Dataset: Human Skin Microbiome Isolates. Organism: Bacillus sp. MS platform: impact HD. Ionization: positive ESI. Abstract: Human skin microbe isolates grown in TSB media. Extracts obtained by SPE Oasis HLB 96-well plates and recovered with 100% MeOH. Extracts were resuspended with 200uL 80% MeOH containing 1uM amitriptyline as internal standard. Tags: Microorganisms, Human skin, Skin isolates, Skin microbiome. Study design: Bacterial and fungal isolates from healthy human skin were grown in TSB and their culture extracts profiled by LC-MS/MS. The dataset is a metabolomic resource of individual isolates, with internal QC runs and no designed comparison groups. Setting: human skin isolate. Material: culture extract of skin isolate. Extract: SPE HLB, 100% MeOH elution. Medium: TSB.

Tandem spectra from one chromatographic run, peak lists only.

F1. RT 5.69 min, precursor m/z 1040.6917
469.323	100
685.451	79
356.235	76
582.410	76
441.267	54
681.481	41
686.455	29
227.159	28
470.326	25
583.414	24
328.176	16
459.279	16
357.238	15
682.481	14
572.362	12
442.269	11
326.233	11
554.349	11

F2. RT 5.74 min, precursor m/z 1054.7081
483.339	100
685.451	86
596.426	79
370.251	69
441.266	53
695.497	47
686.455	34
484.343	28
597.430	26
227.160	24
696.500	20
328.176	16
459.277	14
371.254	14
572.365	13
442.268	12
554.353	11
326.234	10

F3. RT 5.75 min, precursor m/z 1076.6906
1076.690	100
707.432	4
832.509	4
685.451	2
483.338	2
596.424	2
833.512	1
708.437	1
686.453	1
441.266	1
695.498	1
963.600	1
370.252	1
597.431	1
484.345	1
696.504	1
894.453	1
709.433	1

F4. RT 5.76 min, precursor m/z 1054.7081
483.340	100
370.251	77
685.451	75
596.427	67
441.266	53
695.497	38
686.454	28
227.159	26
484.342	26
597.430	24
328.177	16
696.500	16
371.254	16
442.269	13
459.276	12
572.365	12
326.234	10
554.353	10

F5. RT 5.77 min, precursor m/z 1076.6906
1076.689	100
707.434	5
832.509	4
483.339	2
708.437	2
685.451	2
963.602	1
596.426	1
370.252	1
833.514	1
441.266	1
686.456	1
695.494	1
484.343	1
597.427	1
1074.676	1
964.604	1
227.160	1

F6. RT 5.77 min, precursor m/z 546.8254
490.280	100
546.825	84
490.783	50
424.732	49
388.740	41
362.194	38
425.233	35
389.240	28
491.285	19
380.234	15
86.067	15
481.275	13
433.735	12
389.744	10
362.693	10
379.733	10
425.738	10
415.734	10

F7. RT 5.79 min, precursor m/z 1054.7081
483.339	100
685.451	76
370.251	70
596.427	69
441.266	51
695.497	39
686.453	28
484.342	27
597.429	25
227.159	24
696.500	17
328.177	16
371.254	15
459.276	13
442.269	12
572.364	12
326.234	10
554.353	9

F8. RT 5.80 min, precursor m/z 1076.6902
1076.690	100
707.433	4
832.512	3
1074.677	2
833.511	2
708.435	1
686.448	1
963.610	1
596.426	1
483.338	1
685.450	1
370.252	1
597.425	1
441.271	1
836.476	1
484.344	1
695.498	1
964.608	1

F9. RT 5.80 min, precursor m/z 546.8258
546.824	100
490.281	73
490.782	63
388.736	48
362.197	40
424.732	32
389.241	26
481.275	26
425.233	21
491.288	21
379.736	18
481.781	17
433.739	15
361.167	13
86.065	12
362.699	12
391.683	11
375.731	9

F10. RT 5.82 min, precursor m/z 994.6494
685.450	100
994.650	85
441.272	54
554.374	44
227.159	36
686.453	35
310.191	33
423.278	30
328.178	28
881.561	19
536.365	18
229.102	17
342.193	17
653.448	17
199.162	15
86.066	15
360.204	15
669.407	14

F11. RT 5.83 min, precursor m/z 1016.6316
1016.631	100
772.451	1
516.797	1
707.429	1

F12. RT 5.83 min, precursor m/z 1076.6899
1076.691	100
1074.675	6
707.433	5
832.512	4
836.478	2
963.607	2
483.343	1
833.527	1
1060.584	1
1061.585	1
708.428	1
1017.666	1
524.487	1
370.249	1
441.269	1
594.340	1
832.574	1
1073.540	1

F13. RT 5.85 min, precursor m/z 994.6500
685.450	100
994.650	79
441.274	51
554.375	45
227.159	44
310.191	37
686.454	37
328.179	29
423.279	29
328.199	28
536.367	21
342.193	20
881.564	17
653.449	16
199.162	15
229.102	15
201.105	14
245.171	14

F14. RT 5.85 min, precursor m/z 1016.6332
1016.632	100
707.437	1
772.450	1
516.795	1

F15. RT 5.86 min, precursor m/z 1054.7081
483.341	100
685.450	91
596.426	77
370.251	67
441.265	54
695.495	52
597.428	31
686.455	30
227.160	28
484.341	27
371.255	18
481.322	17
696.499	17
326.235	16
572.361	16
459.273	15
328.179	15
245.171	12

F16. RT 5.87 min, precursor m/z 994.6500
685.450	100
994.649	78
441.273	52
227.159	39
554.375	38
686.454	34
423.278	33
310.191	31
328.179	28
536.365	21
653.447	20
342.194	20
199.162	18
245.171	17
229.103	17
86.065	17
201.106	16
881.562	14

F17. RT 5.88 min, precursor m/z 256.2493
256.249	100
88.045	14
102.062	7
116.080	6
158.136	4
130.098	3
130.978	3
95.055	3
83.055	2
214.199	2
69.035	2

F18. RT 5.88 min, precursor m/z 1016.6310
1016.633	100
707.441	1
903.551	1
772.442	1
441.277	1
516.802	1
685.473	1
576.354	1

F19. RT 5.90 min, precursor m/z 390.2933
120.054	100
166.064	37
121.058	12
103.024	5
167.067	3
131.023	3
149.038	3

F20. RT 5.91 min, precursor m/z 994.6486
994.650	100
685.450	63
441.277	49
554.374	42
657.420	38
328.199	35
328.182	32
423.280	31
227.162	30
881.566	29
686.450	28
360.202	25
413.234	23
310.190	20
671.436	20
768.472	20
658.418	19
229.101	19

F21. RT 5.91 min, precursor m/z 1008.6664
685.451	100
1008.665	95
441.267	43
686.455	38
568.394	30
455.305	27
227.160	25
667.457	20
437.295	20
324.208	19
554.354	17
328.177	17
342.215	16
895.579	15
990.654	14
550.384	14
569.398	12
229.102	11

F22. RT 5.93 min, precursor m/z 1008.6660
1008.666	100
685.451	100
441.266	47
686.454	40
568.393	34
455.306	33
227.159	29
324.207	26
437.296	25
328.177	23
667.458	21
342.215	18
554.354	18
550.383	16
895.580	15
990.654	14
229.102	14
86.066	12

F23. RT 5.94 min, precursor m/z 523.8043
523.804	100
467.260	45
467.761	40
365.718	34
401.711	26
362.192	24
402.213	20
366.220	14
410.718	13
468.260	12
86.066	10
402.717	10
362.694	8
510.264	7
311.283	5
458.263	5
411.213	5
363.193	4

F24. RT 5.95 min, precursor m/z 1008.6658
685.451	100
1008.665	95
441.266	49
686.454	38
455.306	37
568.394	34
227.159	32
324.207	29
437.295	26
328.177	25
342.215	20
667.457	20
554.354	19
895.581	16
550.383	16
229.103	14
990.655	14
199.162	13

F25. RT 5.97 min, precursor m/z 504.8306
503.309	100
86.066	22
502.381	15
199.162	14
201.105	13
459.316	12
227.161	12
328.178	10
324.209	9
441.265	8
485.297	7
342.197	7
389.239	7
501.371	6
84.013	5
195.157	5
455.306	5
229.102	5

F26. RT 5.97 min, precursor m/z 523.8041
523.803	100
467.262	63
467.761	56
401.710	52
362.191	48
365.717	37
402.211	19
86.065	18
468.265	17
410.715	14
311.284	13
366.216	13
510.259	10
95.056	9
374.718	9
362.695	8
195.155	8
418.209	8

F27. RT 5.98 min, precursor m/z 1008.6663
685.451	100
1008.665	97
441.266	49
686.455	39
455.306	34
568.395	33
227.160	31
324.207	28
437.296	26
328.177	23
342.215	20
667.457	20
554.355	17
550.383	15
895.580	15
199.162	14
229.103	13
990.655	13

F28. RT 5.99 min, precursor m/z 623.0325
540.004	100
623.031	90
477.986	42
558.015	32
475.990	23
393.964	22
455.984	20
413.971	17
415.967	15
331.945	12
351.952	9
541.007	9
289.931	7
457.978	6
290.916	5
333.941	5
287.936	5
395.959	5

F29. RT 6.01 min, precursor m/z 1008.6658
685.451	100
1008.664	86
441.266	53
686.453	36
455.305	36
568.393	35
227.159	34
324.206	32
437.295	29
328.177	24
342.215	22
667.456	19
554.353	17
550.384	16
229.102	15
86.066	15
895.580	15
245.171	14

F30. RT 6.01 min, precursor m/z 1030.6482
1030.648	100
707.432	1
685.450	1
523.800	1

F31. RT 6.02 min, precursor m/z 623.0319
540.004	100
623.031	92
477.985	40
558.015	33
475.989	24
393.963	23
455.982	21
413.971	15
415.967	13
331.943	13
541.005	10
351.951	8
289.931	7
457.978	7
373.956	5
478.987	5
287.935	5
329.947	5

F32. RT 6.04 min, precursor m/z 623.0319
540.004	100
623.032	88
477.985	38
558.015	35
475.990	23
393.964	21
455.984	21
415.965	16
331.944	12
413.970	12
541.006	11
351.950	9
289.931	7
457.979	6
291.927	4
269.923	4
478.978	4
353.947	4

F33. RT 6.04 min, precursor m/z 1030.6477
1030.647	100
685.446	1
441.266	1
786.466	1
523.799	1
465.324	1
787.469	1

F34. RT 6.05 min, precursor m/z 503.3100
503.308	100
501.370	28
459.320	21
86.066	10
199.159	8
201.101	8
389.234	6
300.144	6
485.291	5

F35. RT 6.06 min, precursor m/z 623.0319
540.004	100
623.032	80
477.985	39
558.014	33
393.965	23
475.991	22
455.983	20
413.971	15
415.967	14
331.944	13
351.951	9
541.005	9
289.931	8
457.980	7
353.946	5
373.957	5
125.966	5
287.936	5

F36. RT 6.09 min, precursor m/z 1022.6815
1022.681	100
685.451	99
441.266	45
686.454	38
582.412	32
469.323	29
227.160	27
338.224	27
451.312	21
328.177	21
356.235	17
554.353	15
909.595	15
342.194	15
1004.671	15
681.481	15
564.399	14
229.103	13

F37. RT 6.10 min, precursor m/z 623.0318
540.004	100
623.032	86
477.985	43
558.016	35
475.990	23
393.963	23
455.982	20
413.970	16
415.966	14
331.944	13
541.005	9
351.953	9
289.932	6
457.979	6
353.946	6
329.948	5
290.915	4
269.922	4

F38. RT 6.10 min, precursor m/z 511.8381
227.159	100
86.065	79
338.222	67
199.160	59
441.263	55
201.106	53
328.177	50
356.236	41
209.172	33
342.194	31
469.324	26
185.146	25
102.026	24
395.259	23
130.024	23
84.014	23
229.102	23
245.173	22

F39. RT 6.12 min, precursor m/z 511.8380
227.159	100
199.162	75
86.065	67
201.105	55
441.265	53
209.174	49
328.177	48
356.234	47
338.222	45
342.193	32
102.027	29
84.014	23
469.322	22
310.227	22
229.101	21
451.311	20
245.170	19
132.076	18

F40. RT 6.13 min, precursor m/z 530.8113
530.811	100
474.268	68
474.769	38
408.718	32
372.725	31
373.226	18
362.192	16
409.219	14
475.270	12
86.065	11
510.259	10
418.220	9
363.199	7
417.720	7
521.801	7
361.171	6
362.692	6
102.024	5

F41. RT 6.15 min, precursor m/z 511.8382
227.160	100
86.066	73
199.163	73
209.172	62
328.176	62
201.106	54
338.223	54
441.266	53
229.102	39
102.027	35
342.192	30
469.325	30
245.171	27
356.237	24
130.025	24
185.145	22
226.199	21
451.310	20

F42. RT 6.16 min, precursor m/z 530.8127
530.812	100
474.269	48
408.718	39
474.769	33
372.722	29
475.273	16
409.217	16
373.224	11
362.200	11
362.696	10
409.724	9
86.066	9
417.720	8
451.265	7
359.707	5
364.726	5
511.266	4
475.764	4

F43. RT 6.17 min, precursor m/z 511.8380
227.159	100
86.066	96
199.161	93
328.177	68
201.106	67
441.265	60
338.224	55
209.172	54
342.192	46
356.233	44
130.026	39
229.102	37
102.026	35
310.227	33
469.319	30
84.013	29
245.171	28
451.312	27

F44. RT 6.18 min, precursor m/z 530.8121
530.812	100
474.268	63
475.269	25
408.716	23
474.768	21
372.726	21
409.221	17
417.722	16
362.192	11
510.258	11
373.229	10
373.719	9
465.254	8
362.695	7
360.212	6
418.728	6
362.166	6
492.260	5

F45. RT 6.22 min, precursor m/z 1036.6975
1036.697	100
685.451	97
441.266	40
686.453	38
596.426	29
483.340	27
227.159	24
352.240	22
328.177	18
465.328	18
370.252	16
695.497	15
923.611	15
554.353	14
342.194	14
1018.686	13
578.415	13
229.103	12

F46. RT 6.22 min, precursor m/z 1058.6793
1058.679	100

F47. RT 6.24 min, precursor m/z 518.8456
199.162	100
227.160	99
86.066	95
201.106	63
352.237	59
328.177	58
441.266	55
229.102	49
342.193	45
370.252	40
483.340	30
245.171	27
213.142	25
130.025	24
102.025	23
84.013	23
240.217	21
395.260	20

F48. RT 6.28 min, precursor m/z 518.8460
227.158	100
86.066	91
199.162	86
201.104	68
328.178	52
441.265	47
370.249	45
352.241	42
102.026	41
342.190	39
229.103	35
130.025	34
395.255	31
245.171	22
84.014	21
324.245	20
483.342	20
185.145	19

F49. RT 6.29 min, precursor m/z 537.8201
537.819	100
481.781	54
481.275	34
415.724	31
362.193	24
379.735	18
424.734	12
416.229	11
282.265	11
380.236	9
482.278	8
528.803	8
355.062	7
86.067	7
418.213	6
366.722	6
371.736	6
102.027	6

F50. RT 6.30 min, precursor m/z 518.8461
227.160	100
86.065	87
201.105	68
199.163	67
352.241	65
328.174	50
102.026	49
229.102	44
441.264	42
370.249	40
342.193	31
245.171	30
223.187	29
483.339	25
395.259	24
228.163	22
84.013	20
326.235	20

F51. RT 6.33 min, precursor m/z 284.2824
284.282	100
102.062	11
88.047	6
97.071	3
111.051	3
282.211	3
116.078	3

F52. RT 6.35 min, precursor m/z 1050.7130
699.467	100
1050.711	95
455.282	50
700.468	36
342.193	36
596.427	34
483.340	31
227.159	29
352.240	25
937.626	22
1046.670	22
465.328	22
568.370	20
370.252	18
709.511	18
586.381	15
86.066	15
245.171	15

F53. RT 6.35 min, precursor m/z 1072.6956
1072.694	100
1058.677	3
1059.685	2
828.505	1
1060.683	1

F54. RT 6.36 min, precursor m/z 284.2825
284.282	100
102.063	10
121.078	5
186.165	4
95.058	4
88.046	4

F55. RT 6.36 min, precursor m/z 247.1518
124.061	100
148.065	31
120.053	21
154.051	13
165.092	10
107.033	8
125.063	6
172.087	5
98.029	5
83.030	4
105.041	4
181.075	4

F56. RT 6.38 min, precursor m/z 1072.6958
1072.696	100
1058.677	5
1059.677	2
1060.674	1
1068.640	1

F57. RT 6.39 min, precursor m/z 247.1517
124.061	100
148.063	26
120.054	15
154.051	11
165.093	8
107.033	6
98.035	4
103.025	4
70.032	4
172.090	3
83.028	3

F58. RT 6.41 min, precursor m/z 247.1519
124.060	100
120.054	23
148.063	22
154.051	16
98.031	10
107.032	10
165.091	8
153.044	8
83.028	7
70.029	5
125.064	4

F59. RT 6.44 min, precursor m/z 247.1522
124.061	100
148.064	30
120.054	23
125.063	13
154.052	13
98.033	8
70.031	8
107.032	7
165.091	6
103.026	5

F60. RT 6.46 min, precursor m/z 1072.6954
1072.695	100
1058.674	1
828.508	1
